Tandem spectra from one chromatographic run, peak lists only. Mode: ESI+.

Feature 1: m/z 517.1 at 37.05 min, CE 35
269.1 100

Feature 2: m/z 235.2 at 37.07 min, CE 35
86.1 100

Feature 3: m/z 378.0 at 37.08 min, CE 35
310.0 100

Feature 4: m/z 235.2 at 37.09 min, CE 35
86.1 100

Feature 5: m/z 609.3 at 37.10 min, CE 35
195.1 13
236.2 9
365.3 14
368.2 11
397.2 98
436.2 15
448.2 100
577.3 26
591.2 6

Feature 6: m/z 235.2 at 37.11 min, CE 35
86.1 100

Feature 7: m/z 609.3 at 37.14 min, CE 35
195.1 14
236.2 8
365.2 14
368.2 11
397.3 100
436.3 12
448.2 100
577.4 26
591.3 5

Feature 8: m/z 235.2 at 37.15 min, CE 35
86.1 100

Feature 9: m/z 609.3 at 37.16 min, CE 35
195.2 14
236.2 7
365.3 14
368.2 10
397.2 100
436.2 14
448.2 98
577.2 26
591.3 5

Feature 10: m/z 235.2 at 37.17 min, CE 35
86.2 100

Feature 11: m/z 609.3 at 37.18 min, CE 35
195.1 13
236.2 8
365.2 12
368.2 12
397.2 95
436.1 12
448.2 100
577.3 24

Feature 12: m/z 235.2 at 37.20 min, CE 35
86.1 100

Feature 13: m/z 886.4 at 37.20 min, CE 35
509.2 16
637.3 13
797.4 24
798.4 18
799.3 8
833.1 10
841.3 100
842.3 59
867.3 13
868.2 12

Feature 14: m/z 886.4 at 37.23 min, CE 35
509.4 14
593.2 10
637.3 18
797.2 28
798.3 23
833.0 13
841.3 100
842.3 61
867.4 13
868.4 10

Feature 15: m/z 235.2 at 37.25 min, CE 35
86.1 100

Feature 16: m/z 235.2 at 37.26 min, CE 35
86.1 100

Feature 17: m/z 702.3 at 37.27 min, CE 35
357.1 28
359.1 6
380.1 6
413.2 51
415.2 18
517.3 12
573.1 100
613.3 24
646.3 7
684.3 5

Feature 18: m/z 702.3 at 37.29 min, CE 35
357.2 23
359.1 7
380.2 5
413.1 46
415.1 19
517.2 10
573.1 100
613.3 22
646.3 6
684.3 5

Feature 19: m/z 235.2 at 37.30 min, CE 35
86.1 100

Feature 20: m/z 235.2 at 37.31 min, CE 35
86.1 100

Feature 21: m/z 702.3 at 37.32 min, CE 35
357.2 27
359.2 6
413.1 47
415.2 18
517.2 11
573.2 100
613.3 23
646.2 6
684.4 6

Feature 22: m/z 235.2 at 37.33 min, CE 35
86.1 100

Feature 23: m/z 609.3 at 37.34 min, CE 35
195.0 15
236.2 7
365.2 12
368.3 11
397.2 94
436.2 13
448.2 100
577.3 25

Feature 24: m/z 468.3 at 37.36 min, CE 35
399.2 100
400.2 31

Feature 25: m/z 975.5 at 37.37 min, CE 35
547.3 31
631.3 26
703.3 56
731.3 53
773.4 28
787.4 30
803.4 52
873.5 76
915.5 24
957.4 100

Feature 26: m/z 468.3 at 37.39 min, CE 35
399.2 100
400.2 28

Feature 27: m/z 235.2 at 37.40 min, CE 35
86.1 100

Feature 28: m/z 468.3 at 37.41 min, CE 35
398.6 7
399.2 100
400.2 31

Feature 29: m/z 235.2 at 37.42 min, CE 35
86.1 100

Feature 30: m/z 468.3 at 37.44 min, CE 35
399.2 100
400.2 29

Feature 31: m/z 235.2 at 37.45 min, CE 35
86.1 100

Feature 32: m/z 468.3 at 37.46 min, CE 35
399.2 100
400.2 30

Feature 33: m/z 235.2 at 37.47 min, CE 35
86.1 100

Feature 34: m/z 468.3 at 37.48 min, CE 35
399.2 100
400.2 29

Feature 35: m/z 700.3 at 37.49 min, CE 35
337.2 4
355.1 15
379.2 8
411.1 16
503.0 4
515.2 26
554.1 24
571.1 100
611.2 6
644.2 7

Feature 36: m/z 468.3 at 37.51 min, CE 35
399.2 100
400.2 30

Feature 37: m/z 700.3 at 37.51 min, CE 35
355.1 15
379.2 8
411.1 17
503.1 4
515.2 27
554.1 25
571.1 100
611.3 7
644.3 8

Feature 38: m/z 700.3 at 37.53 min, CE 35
355.1 15
379.2 9
411.1 16
515.2 29
554.1 22
571.1 100
611.3 6
644.2 8

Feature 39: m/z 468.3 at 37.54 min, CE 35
399.2 100
400.2 30

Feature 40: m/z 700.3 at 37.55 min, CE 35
355.1 15
379.2 8
411.1 18
515.2 27
554.1 24
571.1 100
611.2 7
644.2 8

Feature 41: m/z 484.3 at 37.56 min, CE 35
398.2 100

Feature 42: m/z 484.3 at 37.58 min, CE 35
398.2 100

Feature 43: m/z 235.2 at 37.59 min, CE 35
86.1 100

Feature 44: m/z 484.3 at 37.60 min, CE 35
398.2 100
414.2 4
415.2 6

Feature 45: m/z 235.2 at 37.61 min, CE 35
86.1 100

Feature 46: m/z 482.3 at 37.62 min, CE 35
413.2 100
414.2 21

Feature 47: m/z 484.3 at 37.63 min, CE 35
398.2 100
414.2 7
415.2 16

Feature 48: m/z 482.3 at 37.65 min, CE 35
413.2 100
414.2 22

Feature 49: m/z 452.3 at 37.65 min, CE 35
328.3 16
383.3 7
384.2 100

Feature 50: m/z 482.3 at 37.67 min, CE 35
413.2 100
414.3 20

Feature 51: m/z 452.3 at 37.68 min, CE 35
328.2 15
384.2 100

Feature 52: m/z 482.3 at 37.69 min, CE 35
413.2 100
414.2 21

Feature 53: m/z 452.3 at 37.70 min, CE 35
328.2 16
382.4 4
383.5 10
384.2 100
396.3 4

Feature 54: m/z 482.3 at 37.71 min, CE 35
413.2 100
414.2 20

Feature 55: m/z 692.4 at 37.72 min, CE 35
362.3 49
459.4 100
477.3 73
566.4 44
568.9 60
630.5 34
633.4 29
648.2 95
664.2 44
674.6 52

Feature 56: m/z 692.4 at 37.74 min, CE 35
283.4 52
423.2 55
429.4 58
444.4 67
459.5 65
620.4 81
633.6 100
648.1 98
656.3 70
674.2 66

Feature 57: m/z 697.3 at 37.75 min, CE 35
469.3 100

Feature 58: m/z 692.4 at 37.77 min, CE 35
459.4 73
477.4 100
495.3 23
603.4 21
621.3 39
639.4 78
646.3 22
649.4 25
674.1 21
675.2 35

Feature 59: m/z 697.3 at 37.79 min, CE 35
469.2 100

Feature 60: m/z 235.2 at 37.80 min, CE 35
86.1 100

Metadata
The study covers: Glycyrrhiza glabra, Glycyrrhiza pallidiflora, Glycyrrhiza uralensis
Mass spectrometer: LTQ-FT (Thermo Fisher Scientific)
Sample: organism: Glycyrrhiza uralensis; tissue: leaf; isolate: KDRI2022_SE34_GU0001
Dataset: Comparison of leaf metabolits among Glycyrrhiza species
